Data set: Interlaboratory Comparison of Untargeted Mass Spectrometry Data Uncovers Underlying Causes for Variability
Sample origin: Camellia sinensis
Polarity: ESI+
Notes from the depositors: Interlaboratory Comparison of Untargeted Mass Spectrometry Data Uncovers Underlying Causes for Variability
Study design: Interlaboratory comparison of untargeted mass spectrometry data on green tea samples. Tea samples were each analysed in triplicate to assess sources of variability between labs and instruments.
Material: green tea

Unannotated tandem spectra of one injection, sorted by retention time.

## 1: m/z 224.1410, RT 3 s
m_z=79.054, ab=74; m_z=93.070, ab=314; m_z=97.970, ab=126; m_z=101.950, ab=109; m_z=119.049, ab=35; m_z=121.065, ab=293; m_z=122.071, ab=33; m_z=137.964, ab=43; m_z=138.973, ab=36; m_z=141.957, ab=54; m_z=165.055, ab=1000; m_z=166.059, ab=126; m_z=167.917, ab=34; m_z=182.964, ab=32

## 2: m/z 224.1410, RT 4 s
m_z=79.055, ab=99; m_z=93.071, ab=247; m_z=94.073, ab=30; m_z=97.969, ab=108; m_z=101.950, ab=116; m_z=119.051, ab=46; m_z=121.066, ab=371; m_z=141.959, ab=62; m_z=165.055, ab=1000; m_z=165.910, ab=31; m_z=166.057, ab=79; m_z=167.914, ab=52; m_z=177.071, ab=32; m_z=182.962, ab=40

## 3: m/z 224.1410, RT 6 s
m_z=60.081, ab=42; m_z=79.055, ab=82; m_z=93.071, ab=393; m_z=97.968, ab=148; m_z=101.951, ab=82; m_z=119.050, ab=56; m_z=121.066, ab=364; m_z=122.070, ab=31; m_z=137.966, ab=44; m_z=141.958, ab=65; m_z=165.055, ab=1000; m_z=166.058, ab=66; m_z=167.917, ab=67

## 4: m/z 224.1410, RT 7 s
m_z=79.055, ab=87; m_z=93.071, ab=324; m_z=94.072, ab=45; m_z=97.969, ab=97; m_z=101.951, ab=94; m_z=119.049, ab=60; m_z=121.065, ab=304; m_z=122.069, ab=34; m_z=138.972, ab=43; m_z=141.958, ab=69; m_z=165.056, ab=1000; m_z=166.059, ab=125; m_z=167.912, ab=75; m_z=182.963, ab=37

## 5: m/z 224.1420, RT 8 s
m_z=58.065, ab=40; m_z=79.055, ab=71; m_z=91.055, ab=33; m_z=93.070, ab=280; m_z=97.969, ab=95; m_z=101.950, ab=72; m_z=119.050, ab=37; m_z=121.066, ab=259; m_z=138.971, ab=30; m_z=141.960, ab=74; m_z=165.055, ab=1000; m_z=166.058, ab=119; m_z=167.915, ab=64

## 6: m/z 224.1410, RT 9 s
m_z=58.064, ab=34; m_z=79.055, ab=110; m_z=93.070, ab=317; m_z=97.970, ab=130; m_z=101.951, ab=136; m_z=119.050, ab=94; m_z=121.065, ab=197; m_z=137.966, ab=33; m_z=141.959, ab=57; m_z=165.055, ab=1000; m_z=166.058, ab=112; m_z=167.914, ab=35

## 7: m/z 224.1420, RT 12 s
m_z=58.064, ab=30; m_z=60.082, ab=33; m_z=79.055, ab=68; m_z=93.070, ab=291; m_z=97.969, ab=105; m_z=101.949, ab=102; m_z=119.049, ab=35; m_z=121.065, ab=255; m_z=122.069, ab=46; m_z=141.961, ab=41; m_z=165.055, ab=1000; m_z=166.058, ab=102

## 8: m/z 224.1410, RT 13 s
m_z=79.054, ab=61; m_z=93.071, ab=288; m_z=94.068, ab=43; m_z=97.969, ab=86; m_z=101.950, ab=80; m_z=113.963, ab=36; m_z=119.048, ab=77; m_z=121.066, ab=238; m_z=122.066, ab=50; m_z=141.959, ab=45; m_z=165.055, ab=1000; m_z=166.058, ab=93

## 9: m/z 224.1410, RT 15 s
m_z=79.054, ab=54; m_z=91.054, ab=42; m_z=93.070, ab=276; m_z=97.969, ab=124; m_z=101.951, ab=94; m_z=121.065, ab=290; m_z=141.960, ab=66; m_z=165.055, ab=1000; m_z=166.059, ab=78

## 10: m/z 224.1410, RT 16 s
m_z=79.055, ab=126; m_z=91.053, ab=33; m_z=93.071, ab=322; m_z=97.970, ab=100; m_z=101.949, ab=88; m_z=121.065, ab=322; m_z=122.070, ab=48; m_z=141.959, ab=61; m_z=165.055, ab=1000; m_z=166.059, ab=101; m_z=167.914, ab=54

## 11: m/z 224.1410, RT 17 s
m_z=79.054, ab=109; m_z=93.070, ab=308; m_z=97.969, ab=112; m_z=101.951, ab=85; m_z=121.065, ab=342; m_z=141.960, ab=36; m_z=142.977, ab=31; m_z=149.906, ab=34; m_z=165.056, ab=1000; m_z=166.061, ab=96; m_z=182.960, ab=34

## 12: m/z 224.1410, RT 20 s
m_z=60.083, ab=48; m_z=79.055, ab=97; m_z=91.054, ab=32; m_z=93.071, ab=326; m_z=94.075, ab=38; m_z=97.970, ab=98; m_z=101.951, ab=143; m_z=119.048, ab=66; m_z=121.066, ab=240; m_z=141.960, ab=76; m_z=165.055, ab=1000; m_z=166.057, ab=127; m_z=167.909, ab=34; m_z=190.935, ab=33

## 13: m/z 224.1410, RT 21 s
m_z=77.040, ab=35; m_z=79.054, ab=82; m_z=93.070, ab=271; m_z=97.971, ab=60; m_z=101.948, ab=83; m_z=121.066, ab=239; m_z=141.959, ab=38; m_z=165.055, ab=1000; m_z=166.060, ab=109; m_z=167.915, ab=33

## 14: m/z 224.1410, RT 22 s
m_z=79.055, ab=62; m_z=93.071, ab=275; m_z=97.966, ab=39; m_z=119.051, ab=56; m_z=120.954, ab=47; m_z=121.066, ab=283; m_z=122.068, ab=32; m_z=138.968, ab=52; m_z=146.995, ab=77; m_z=163.984, ab=31; m_z=165.055, ab=1000; m_z=166.057, ab=100; m_z=166.960, ab=110; m_z=182.962, ab=30

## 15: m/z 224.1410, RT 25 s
m_z=58.065, ab=52; m_z=79.055, ab=74; m_z=90.977, ab=38; m_z=91.055, ab=35; m_z=93.071, ab=386; m_z=94.074, ab=45; m_z=97.970, ab=31; m_z=103.055, ab=31; m_z=119.048, ab=43; m_z=121.065, ab=294; m_z=165.055, ab=1000; m_z=166.058, ab=100

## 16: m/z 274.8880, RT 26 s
m_z=109.026, ab=215; m_z=116.070, ab=90; m_z=122.925, ab=1000; m_z=124.924, ab=98; m_z=128.069, ab=110; m_z=140.071, ab=127; m_z=146.080, ab=97; m_z=158.084, ab=375; m_z=200.095, ab=154; m_z=212.056, ab=99; m_z=212.094, ab=214; m_z=213.118, ab=88; m_z=234.991, ab=530; m_z=236.988, ab=97; m_z=242.096, ab=93; m_z=252.999, ab=99; m_z=260.073, ab=181; m_z=260.114, ab=663

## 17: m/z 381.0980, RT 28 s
m_z=201.016, ab=1000; m_z=202.025, ab=164; m_z=203.053, ab=258; m_z=219.026, ab=826; m_z=234.098, ab=159

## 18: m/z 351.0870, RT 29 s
m_z=111.045, ab=77; m_z=128.072, ab=124; m_z=130.086, ab=113; m_z=174.077, ab=528; m_z=191.104, ab=106; m_z=194.081, ab=74; m_z=203.103, ab=73; m_z=208.061, ab=553; m_z=226.072, ab=83; m_z=238.070, ab=281; m_z=256.081, ab=244; m_z=269.113, ab=1000; m_z=270.116, ab=130; m_z=281.114, ab=136; m_z=299.122, ab=162; m_z=317.134, ab=855; m_z=318.139, ab=105; m_z=335.145, ab=235

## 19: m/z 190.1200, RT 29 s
m_z=84.044, ab=59; m_z=84.081, ab=119; m_z=102.056, ab=1000; m_z=111.044, ab=42; m_z=128.071, ab=102; m_z=130.050, ab=38; m_z=130.087, ab=550; m_z=149.028, ab=152; m_z=172.098, ab=104; m_z=174.076, ab=98

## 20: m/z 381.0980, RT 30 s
m_z=150.950, ab=176; m_z=156.071, ab=159; m_z=201.016, ab=1000; m_z=202.069, ab=166; m_z=219.027, ab=765; m_z=219.132, ab=164; m_z=234.130, ab=250; m_z=297.109, ab=228; m_z=297.144, ab=375; m_z=306.004, ab=164; m_z=306.994, ab=246; m_z=337.159, ab=913; m_z=345.169, ab=173; m_z=362.162, ab=213; m_z=363.136, ab=155; m_z=363.177, ab=463

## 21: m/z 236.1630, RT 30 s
m_z=81.033, ab=82; m_z=84.044, ab=84; m_z=97.029, ab=94; m_z=109.030, ab=337; m_z=125.023, ab=162; m_z=142.050, ab=99; m_z=154.050, ab=191; m_z=164.070, ab=360; m_z=174.054, ab=76; m_z=177.055, ab=150; m_z=179.074, ab=79; m_z=192.066, ab=1000; m_z=193.069, ab=155; m_z=194.081, ab=281; m_z=210.074, ab=161; m_z=218.139, ab=86; m_z=219.113, ab=66; m_z=220.061, ab=71

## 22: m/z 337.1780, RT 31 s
m_z=111.045, ab=66; m_z=114.092, ab=123; m_z=158.082, ab=652; m_z=175.108, ab=105; m_z=194.082, ab=93; m_z=208.061, ab=553; m_z=209.064, ab=64; m_z=221.129, ab=66; m_z=226.071, ab=71; m_z=238.071, ab=250; m_z=253.119, ab=828; m_z=254.122, ab=128; m_z=256.082, ab=247; m_z=265.118, ab=92; m_z=283.129, ab=141; m_z=301.140, ab=1000; m_z=302.143, ab=164; m_z=319.150, ab=179

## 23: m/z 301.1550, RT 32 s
m_z=81.034, ab=91; m_z=97.029, ab=135; m_z=111.045, ab=89; m_z=112.077, ab=78; m_z=114.092, ab=297; m_z=148.076, ab=82; m_z=158.082, ab=1000; m_z=159.084, ab=96; m_z=176.069, ab=88; m_z=194.082, ab=194; m_z=208.061, ab=550; m_z=209.066, ab=74; m_z=237.125, ab=78; m_z=238.071, ab=169; m_z=253.120, ab=185; m_z=255.134, ab=97; m_z=256.082, ab=145; m_z=265.120, ab=78

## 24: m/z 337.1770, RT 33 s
m_z=111.045, ab=70; m_z=114.092, ab=121; m_z=158.082, ab=691; m_z=175.109, ab=102; m_z=194.081, ab=101; m_z=208.061, ab=562; m_z=221.129, ab=71; m_z=226.072, ab=73; m_z=238.071, ab=249; m_z=253.119, ab=885; m_z=254.122, ab=129; m_z=255.132, ab=70; m_z=256.082, ab=285; m_z=265.120, ab=100; m_z=283.129, ab=136; m_z=301.140, ab=1000; m_z=302.143, ab=180; m_z=319.150, ab=185

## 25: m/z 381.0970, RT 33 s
m_z=85.030, ab=276; m_z=150.954, ab=347; m_z=158.079, ab=216; m_z=172.979, ab=229; m_z=182.035, ab=345; m_z=201.018, ab=744; m_z=218.966, ab=335; m_z=219.030, ab=1000; m_z=220.028, ab=252; m_z=226.984, ab=286; m_z=229.086, ab=260; m_z=230.912, ab=257; m_z=247.004, ab=276; m_z=270.976, ab=547; m_z=278.066, ab=256; m_z=287.068, ab=448; m_z=307.011, ab=213; m_z=307.054, ab=328

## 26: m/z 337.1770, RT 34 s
m_z=114.092, ab=112; m_z=158.082, ab=736; m_z=164.070, ab=67; m_z=175.109, ab=119; m_z=194.081, ab=86; m_z=208.061, ab=592; m_z=209.065, ab=68; m_z=226.071, ab=97; m_z=237.122, ab=70; m_z=238.072, ab=221; m_z=253.119, ab=826; m_z=254.120, ab=125; m_z=256.082, ab=312; m_z=265.117, ab=88; m_z=283.130, ab=137; m_z=301.140, ab=1000; m_z=302.142, ab=169; m_z=319.151, ab=202

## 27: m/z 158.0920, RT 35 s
m_z=67.993, ab=86; m_z=72.045, ab=58; m_z=76.998, ab=137; m_z=79.021, ab=72; m_z=85.029, ab=186; m_z=86.004, ab=189; m_z=97.995, ab=431; m_z=98.991, ab=83; m_z=107.001, ab=1000; m_z=107.999, ab=141; m_z=108.995, ab=61; m_z=111.093, ab=110; m_z=112.076, ab=71; m_z=114.986, ab=72; m_z=116.006, ab=731; m_z=117.004, ab=73; m_z=130.087, ab=314; m_z=144.988, ab=79

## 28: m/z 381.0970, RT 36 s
m_z=150.953, ab=387; m_z=157.014, ab=321; m_z=184.125, ab=340; m_z=199.979, ab=392; m_z=201.016, ab=1000; m_z=201.960, ab=305; m_z=216.984, ab=435; m_z=227.975, ab=417; m_z=247.039, ab=450; m_z=263.993, ab=556; m_z=270.968, ab=344; m_z=270.988, ab=301; m_z=288.988, ab=487; m_z=306.990, ab=341; m_z=307.016, ab=328; m_z=339.042, ab=328; m_z=362.168, ab=301; m_z=365.934, ab=312

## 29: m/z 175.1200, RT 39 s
m_z=84.044, ab=270; m_z=86.004, ab=130; m_z=97.996, ab=359; m_z=98.992, ab=64; m_z=107.001, ab=1000; m_z=107.995, ab=140; m_z=112.076, ab=42; m_z=116.006, ab=731; m_z=117.003, ab=53; m_z=129.103, ab=257; m_z=130.052, ab=175; m_z=130.085, ab=39; m_z=134.957, ab=181; m_z=137.004, ab=256; m_z=146.009, ab=50; m_z=158.083, ab=860; m_z=158.961, ab=47; m_z=159.086, ab=72

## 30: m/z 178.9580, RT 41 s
m_z=76.997, ab=104; m_z=84.960, ab=174; m_z=86.005, ab=165; m_z=95.974, ab=113; m_z=97.969, ab=1000; m_z=97.996, ab=350; m_z=98.965, ab=141; m_z=99.990, ab=100; m_z=107.000, ab=628; m_z=109.000, ab=105; m_z=116.005, ab=623; m_z=120.991, ab=222; m_z=123.979, ab=109; m_z=134.957, ab=490; m_z=137.003, ab=149; m_z=139.003, ab=661; m_z=140.997, ab=132; m_z=141.960, ab=331

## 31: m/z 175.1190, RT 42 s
m_z=58.986, ab=88; m_z=67.993, ab=66; m_z=76.999, ab=107; m_z=79.021, ab=70; m_z=84.045, ab=379; m_z=86.008, ab=84; m_z=97.995, ab=466; m_z=98.994, ab=53; m_z=107.001, ab=898; m_z=108.001, ab=53; m_z=116.007, ab=773; m_z=117.002, ab=145; m_z=129.102, ab=219; m_z=130.050, ab=179; m_z=134.956, ab=178; m_z=137.002, ab=193; m_z=158.082, ab=1000; m_z=159.084, ab=102

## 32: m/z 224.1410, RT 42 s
m_z=60.080, ab=31; m_z=79.055, ab=91; m_z=93.070, ab=328; m_z=94.073, ab=45; m_z=119.048, ab=40; m_z=121.065, ab=324; m_z=148.957, ab=36; m_z=165.055, ab=1000; m_z=166.059, ab=125

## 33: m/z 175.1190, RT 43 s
m_z=84.045, ab=325; m_z=129.103, ab=231; m_z=130.051, ab=162; m_z=130.087, ab=40; m_z=158.082, ab=1000; m_z=158.118, ab=34; m_z=159.085, ab=92

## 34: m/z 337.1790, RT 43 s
m_z=111.044, ab=65; m_z=114.092, ab=123; m_z=158.082, ab=650; m_z=175.108, ab=102; m_z=194.082, ab=89; m_z=208.061, ab=556; m_z=209.064, ab=63; m_z=221.128, ab=64; m_z=226.071, ab=68; m_z=238.071, ab=247; m_z=253.118, ab=854; m_z=254.122, ab=130; m_z=256.082, ab=249; m_z=265.118, ab=85; m_z=283.129, ab=142; m_z=301.140, ab=1000; m_z=302.143, ab=162; m_z=319.150, ab=185

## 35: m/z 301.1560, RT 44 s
m_z=81.034, ab=84; m_z=97.029, ab=132; m_z=111.045, ab=80; m_z=112.076, ab=77; m_z=114.092, ab=314; m_z=158.082, ab=1000; m_z=159.085, ab=95; m_z=176.071, ab=107; m_z=192.066, ab=77; m_z=194.081, ab=199; m_z=208.061, ab=510; m_z=221.129, ab=73; m_z=223.944, ab=92; m_z=237.124, ab=84; m_z=238.071, ab=193; m_z=253.118, ab=184; m_z=256.081, ab=165; m_z=265.118, ab=75

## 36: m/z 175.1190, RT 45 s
m_z=84.045, ab=364; m_z=97.995, ab=38; m_z=107.001, ab=82; m_z=116.007, ab=65; m_z=129.103, ab=240; m_z=130.050, ab=180; m_z=130.089, ab=36; m_z=158.082, ab=1000; m_z=159.085, ab=96

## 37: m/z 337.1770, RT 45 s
m_z=111.045, ab=72; m_z=114.092, ab=140; m_z=130.050, ab=68; m_z=158.082, ab=650; m_z=175.108, ab=100; m_z=194.082, ab=96; m_z=208.061, ab=538; m_z=209.064, ab=72; m_z=226.071, ab=68; m_z=238.072, ab=265; m_z=253.119, ab=872; m_z=254.122, ab=123; m_z=256.082, ab=258; m_z=265.118, ab=102; m_z=283.129, ab=143; m_z=301.140, ab=1000; m_z=302.143, ab=169; m_z=319.150, ab=187

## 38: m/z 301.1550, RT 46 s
m_z=97.032, ab=59; m_z=111.044, ab=102; m_z=114.091, ab=164; m_z=117.954, ab=52; m_z=121.064, ab=138; m_z=130.054, ab=52; m_z=133.948, ab=86; m_z=150.954, ab=59; m_z=158.081, ab=581; m_z=161.943, ab=174; m_z=179.954, ab=64; m_z=194.079, ab=67; m_z=208.062, ab=212; m_z=223.944, ab=1000; m_z=225.940, ab=57; m_z=238.071, ab=70; m_z=282.133, ab=642; m_z=283.138, ab=289

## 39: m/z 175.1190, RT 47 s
m_z=84.045, ab=264; m_z=86.005, ab=49; m_z=96.963, ab=38; m_z=97.995, ab=91; m_z=107.001, ab=269; m_z=116.007, ab=253; m_z=117.936, ab=36; m_z=129.103, ab=188; m_z=130.051, ab=151; m_z=130.087, ab=73; m_z=131.053, ab=31; m_z=134.958, ab=55; m_z=137.003, ab=79; m_z=158.082, ab=1000; m_z=159.085, ab=82

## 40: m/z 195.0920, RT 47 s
m_z=72.937, ab=12; m_z=110.073, ab=29; m_z=110.977, ab=14; m_z=113.941, ab=13; m_z=113.964, ab=43; m_z=114.948, ab=11; m_z=115.938, ab=17; m_z=118.925, ab=79; m_z=133.950, ab=137; m_z=134.956, ab=62; m_z=135.045, ab=11; m_z=136.932, ab=19; m_z=138.067, ab=344; m_z=138.971, ab=14; m_z=139.071, ab=23; m_z=156.980, ab=21; m_z=171.089, ab=27; m_z=195.089, ab=1000

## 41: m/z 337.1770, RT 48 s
m_z=97.028, ab=75; m_z=111.045, ab=118; m_z=114.092, ab=141; m_z=130.050, ab=65; m_z=158.082, ab=645; m_z=175.108, ab=124; m_z=194.081, ab=117; m_z=208.061, ab=575; m_z=221.129, ab=80; m_z=238.071, ab=268; m_z=253.118, ab=905; m_z=254.121, ab=124; m_z=256.083, ab=271; m_z=265.121, ab=96; m_z=283.129, ab=130; m_z=301.140, ab=1000; m_z=302.143, ab=176; m_z=319.149, ab=185

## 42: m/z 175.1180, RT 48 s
m_z=84.045, ab=317; m_z=86.003, ab=35; m_z=96.962, ab=64; m_z=97.986, ab=62; m_z=97.996, ab=109; m_z=107.001, ab=296; m_z=108.000, ab=30; m_z=116.006, ab=280; m_z=117.934, ab=39; m_z=129.103, ab=202; m_z=130.050, ab=165; m_z=133.927, ab=50; m_z=134.956, ab=87; m_z=137.002, ab=87; m_z=158.082, ab=1000; m_z=159.085, ab=105

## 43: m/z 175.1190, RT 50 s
m_z=76.997, ab=69; m_z=79.023, ab=50; m_z=84.044, ab=243; m_z=86.004, ab=86; m_z=96.962, ab=122; m_z=97.995, ab=188; m_z=106.992, ab=77; m_z=107.001, ab=408; m_z=107.997, ab=72; m_z=116.005, ab=263; m_z=117.935, ab=46; m_z=129.103, ab=248; m_z=130.052, ab=112; m_z=130.088, ab=148; m_z=134.955, ab=188; m_z=158.083, ab=1000; m_z=158.962, ab=70; m_z=159.083, ab=58

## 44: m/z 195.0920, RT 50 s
m_z=72.938, ab=35; m_z=79.020, ab=43; m_z=110.071, ab=81; m_z=113.964, ab=143; m_z=114.950, ab=44; m_z=115.938, ab=107; m_z=118.925, ab=445; m_z=119.924, ab=38; m_z=133.949, ab=571; m_z=134.957, ab=321; m_z=135.037, ab=35; m_z=136.930, ab=54; m_z=138.067, ab=1000; m_z=139.067, ab=53; m_z=154.967, ab=41; m_z=156.063, ab=34; m_z=171.088, ab=94; m_z=178.946, ab=35

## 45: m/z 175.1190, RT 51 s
m_z=84.044, ab=251; m_z=86.005, ab=136; m_z=96.961, ab=140; m_z=97.995, ab=347; m_z=107.001, ab=555; m_z=107.996, ab=101; m_z=116.006, ab=388; m_z=116.971, ab=64; m_z=117.006, ab=70; m_z=117.935, ab=90; m_z=129.104, ab=253; m_z=130.051, ab=165; m_z=134.957, ab=234; m_z=137.003, ab=96; m_z=146.017, ab=66; m_z=158.082, ab=1000; m_z=158.959, ab=52; m_z=159.086, ab=70

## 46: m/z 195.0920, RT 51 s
m_z=72.938, ab=61; m_z=100.914, ab=37; m_z=110.072, ab=60; m_z=113.940, ab=44; m_z=113.963, ab=172; m_z=114.948, ab=42; m_z=115.938, ab=61; m_z=118.926, ab=429; m_z=119.928, ab=31; m_z=133.949, ab=525; m_z=134.956, ab=368; m_z=135.044, ab=71; m_z=136.930, ab=82; m_z=138.066, ab=1000; m_z=139.068, ab=82

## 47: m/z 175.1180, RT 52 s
m_z=79.022, ab=59; m_z=84.045, ab=357; m_z=96.962, ab=141; m_z=97.994, ab=275; m_z=107.000, ab=614; m_z=107.998, ab=60; m_z=108.995, ab=58; m_z=116.005, ab=599; m_z=117.007, ab=72; m_z=117.936, ab=144; m_z=129.103, ab=232; m_z=130.051, ab=243; m_z=134.955, ab=259; m_z=137.004, ab=108; m_z=147.047, ab=81; m_z=158.082, ab=1000; m_z=158.957, ab=103; m_z=159.086, ab=65

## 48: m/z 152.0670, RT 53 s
m_z=70.943, ab=37; m_z=72.938, ab=517; m_z=110.036, ab=135; m_z=111.970, ab=65; m_z=113.964, ab=1000; m_z=114.964, ab=42; m_z=114.973, ab=49; m_z=125.025, ab=62; m_z=132.942, ab=38; m_z=135.031, ab=691; m_z=136.016, ab=59; m_z=136.031, ab=46

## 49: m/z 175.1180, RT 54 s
m_z=76.999, ab=168; m_z=79.019, ab=137; m_z=84.045, ab=295; m_z=84.053, ab=70; m_z=96.961, ab=250; m_z=97.996, ab=371; m_z=107.000, ab=679; m_z=116.007, ab=568; m_z=116.975, ab=60; m_z=117.934, ab=127; m_z=129.104, ab=270; m_z=130.050, ab=173; m_z=130.084, ab=59; m_z=133.928, ab=88; m_z=134.957, ab=386; m_z=137.004, ab=199; m_z=158.082, ab=1000; m_z=159.082, ab=83

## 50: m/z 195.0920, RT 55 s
m_z=72.937, ab=86; m_z=79.021, ab=36; m_z=110.071, ab=32; m_z=111.983, ab=36; m_z=113.963, ab=248; m_z=114.949, ab=67; m_z=115.941, ab=77; m_z=118.925, ab=347; m_z=133.949, ab=406; m_z=134.954, ab=187; m_z=135.044, ab=104; m_z=136.931, ab=92; m_z=138.067, ab=1000; m_z=139.067, ab=84; m_z=155.976, ab=49

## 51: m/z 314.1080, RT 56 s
m_z=97.029, ab=372; m_z=136.062, ab=1000; m_z=137.064, ab=93; m_z=143.017, ab=56; m_z=164.058, ab=36; m_z=178.072, ab=48; m_z=179.037, ab=40; m_z=296.080, ab=78

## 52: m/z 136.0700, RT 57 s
m_z=56.964, ab=86; m_z=67.992, ab=297; m_z=77.000, ab=255; m_z=80.945, ab=128; m_z=86.003, ab=280; m_z=96.043, ab=122; m_z=96.960, ab=391; m_z=97.995, ab=285; m_z=98.960, ab=1000; m_z=98.992, ab=133; m_z=107.001, ab=723; m_z=108.000, ab=92; m_z=111.045, ab=111; m_z=116.005, ab=492; m_z=119.026, ab=102; m_z=119.038, ab=331; m_z=121.931, ab=83; m_z=121.976, ab=122

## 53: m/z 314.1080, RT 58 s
m_z=97.029, ab=335; m_z=98.031, ab=33; m_z=136.062, ab=1000; m_z=137.064, ab=83; m_z=143.016, ab=60; m_z=153.018, ab=112; m_z=164.057, ab=41; m_z=178.070, ab=32; m_z=179.038, ab=50; m_z=296.081, ab=79

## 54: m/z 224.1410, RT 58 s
m_z=79.053, ab=77; m_z=93.070, ab=418; m_z=94.073, ab=42; m_z=97.969, ab=62; m_z=101.952, ab=57; m_z=119.053, ab=31; m_z=121.066, ab=283; m_z=133.947, ab=33; m_z=139.001, ab=36; m_z=141.961, ab=55; m_z=146.997, ab=43; m_z=153.910, ab=38; m_z=165.054, ab=1000; m_z=166.057, ab=123

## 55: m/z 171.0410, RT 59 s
m_z=71.930, ab=109; m_z=72.937, ab=118; m_z=81.032, ab=121; m_z=84.045, ab=80; m_z=89.940, ab=930; m_z=96.962, ab=911; m_z=107.013, ab=296; m_z=109.029, ab=392; m_z=112.957, ab=935; m_z=113.963, ab=115; m_z=125.024, ab=265; m_z=127.041, ab=389; m_z=128.951, ab=648; m_z=129.101, ab=79; m_z=130.967, ab=1000; m_z=153.018, ab=805; m_z=154.024, ab=76; m_z=158.084, ab=234

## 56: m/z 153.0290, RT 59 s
m_z=70.943, ab=33; m_z=72.937, ab=517; m_z=79.020, ab=73; m_z=107.011, ab=37; m_z=113.964, ab=1000; m_z=114.965, ab=48; m_z=115.966, ab=32; m_z=125.023, ab=305

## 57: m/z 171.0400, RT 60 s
m_z=71.929, ab=67; m_z=72.937, ab=53; m_z=81.035, ab=189; m_z=84.043, ab=69; m_z=89.940, ab=562; m_z=96.962, ab=625; m_z=107.013, ab=340; m_z=109.028, ab=549; m_z=112.956, ab=650; m_z=113.960, ab=79; m_z=125.024, ab=389; m_z=127.040, ab=657; m_z=128.951, ab=414; m_z=130.967, ab=604; m_z=135.009, ab=90; m_z=153.019, ab=1000; m_z=154.023, ab=67; m_z=158.082, ab=118

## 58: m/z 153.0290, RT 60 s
m_z=72.937, ab=465; m_z=79.019, ab=172; m_z=107.015, ab=69; m_z=111.969, ab=45; m_z=112.970, ab=37; m_z=113.965, ab=1000; m_z=114.966, ab=50; m_z=125.024, ab=456; m_z=126.028, ab=30

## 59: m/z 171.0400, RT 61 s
m_z=71.929, ab=68; m_z=72.936, ab=72; m_z=81.034, ab=109; m_z=84.046, ab=49; m_z=89.941, ab=383; m_z=96.961, ab=437; m_z=107.014, ab=273; m_z=109.029, ab=558; m_z=112.956, ab=495; m_z=113.963, ab=59; m_z=125.024, ab=384; m_z=127.040, ab=518; m_z=128.952, ab=306; m_z=130.967, ab=525; m_z=135.008, ab=59; m_z=153.019, ab=1000; m_z=154.021, ab=99; m_z=158.081, ab=86

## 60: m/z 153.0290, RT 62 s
m_z=70.958, ab=41; m_z=71.951, ab=34; m_z=72.937, ab=461; m_z=79.018, ab=150; m_z=107.012, ab=59; m_z=111.968, ab=64; m_z=113.964, ab=1000; m_z=114.966, ab=42; m_z=125.023, ab=413
